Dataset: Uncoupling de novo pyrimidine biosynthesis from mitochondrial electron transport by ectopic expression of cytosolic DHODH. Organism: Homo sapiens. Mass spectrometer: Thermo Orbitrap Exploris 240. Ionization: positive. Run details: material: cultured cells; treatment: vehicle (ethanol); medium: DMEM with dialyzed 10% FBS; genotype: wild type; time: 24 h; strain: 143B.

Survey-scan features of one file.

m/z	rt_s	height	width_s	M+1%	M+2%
176.971	525	1.2e6	7	-	-
144.982	527	2.0e6	23	-	-
617.948	527	1.2e6	36	-	-
196.961	533	1.4e6	13	-	-
176.971	534	2.3e6	9	-	-
98.984	534	2.1e6	15	-	-
223.075	541	1.6e6	18	8	5
100.076	545	2.8e6	35	-	-
243.026	547	1.4e6	10	7	-
584.089	552	2.2e6	11	17	4
308.091	553	2.3e6	32	10	-
405.010	553	2.1e6	11	9	-
194.085	553	2.1e6	7	8	5
250.038	553	1.6e6	13	8	4
242.642	554	4.8e6	7	-	-
184.073	554	3.2e6	20	-	-
508.003	556	2.8e7	11	11	3
212.095	556	2.4e7	16	0	5
100.076	556	2.8e6	12	-	-
194.085	556	2.2e6	13	8	5
213.098	556	1.8e6	16	10	5
239.139	556	1.2e6	308	-	-
242.642	557	5.6e6	6	23	-
104.071	557	2.1e6	164	-	-
171.113	557	1.7e6	13	-	-
529.985	558	1.7e6	18	12	-
171.113	562	1.6e6	8	-	-
283.019	567	1.8e6	9	7	-
277.103	569	1.5e6	8	12	-
171.113	571	1.4e6	6	-	-
305.098	571	1.2e6	9	14	-
100.076	572	2.8e6	5	-	-
171.113	583	1.5e6	10	-	-
194.085	583	1.3e6	17	-	-
74.096	584	1.5e6	36	-	-
171.113	591	1.5e6	22	-	-
74.096	594	1.8e6	10	-	-
194.085	595	1.5e6	22	-	-
502.003	597	4.1e6	11	11	3
484.976	597	3.8e6	11	11	4
506.958	597	1.6e6	13	11	4
74.096	604	2.1e6	10	-	-
483.992	611	3.4e6	11	11	3
369.250	613	1.4e6	15	20	-
137.071	614	5.7e6	6	-	-
171.113	614	1.4e6	5	-	-
74.096	617	2.5e6	9	-	-
137.071	622	9.6e6	7	-	-
100.076	622	2.8e6	11	-	-
137.071	634	1.1e7	18	-	-
133.097	635	3.6e6	16	6	-
100.076	635	2.8e6	11	-	-
116.071	635	1.3e6	17	7	-
598.068	637	3.9e6	11	17	4
405.010	637	2.1e6	11	10	3
523.998	638	5.4e6	13	10	3
74.096	640	3.2e6	25	-	-
137.071	641	1.3e7	8	-	-
171.113	641	1.7e6	31	-	-
100.076	643	2.8e6	12	-	-
137.071	648	1.4e7	15	8	-
74.096	648	3.4e6	7	-	-
100.076	655	2.6e6	5	-	-
74.096	656	3.3e6	6	-	-
137.071	662	7.8e6	13	-	-
246.181	662	1.3e6	16	-	-
74.096	673	3.8e6	20	-	-
344.059	673	3.0e6	9	9	-
367.135	673	1.3e6	7	13	-
322.077	674	6.6e6	9	11	2
74.096	679	3.6e6	8	-	-
100.076	679	2.9e6	51	-	-
194.085	679	1.7e6	163	-	-
147.113	680	1.1e7	15	7	1
130.086	680	1.6e6	15	7	-
358.201	680	1.6e6	11	14	5
176.971	682	1.9e6	18	-	-
74.096	689	3.8e6	5	-	-
176.971	689	2.6e6	8	-	-
171.113	691	1.5e6	53	-	-
74.096	700	4.0e6	6	-	-
74.096	704	4.1e6	8	-	-
156.077	704	1.8e6	22	-	-
198.953	704	1.5e6	28	-	-
176.971	707	3.9e6	17	-	-
156.077	707	2.0e6	4	-	-
198.953	707	1.5e6	6	-	-
198.953	713	1.6e6	13	-	-
171.113	714	1.3e6	10	-	-
176.971	716	4.2e6	9	-	-
100.076	720	2.9e6	15	-	-
176.971	723	4.5e6	7	-	-
74.096	727	4.6e6	7	-	-
171.113	727	1.4e6	23	-	-
198.953	729	1.6e6	8	-	-
176.971	730	4.6e6	7	-	-
74.096	733	4.5e6	7	-	-
176.971	737	5.2e6	8	-	-
198.953	737	1.6e6	10	-	-
74.096	739	4.3e6	5	-	-
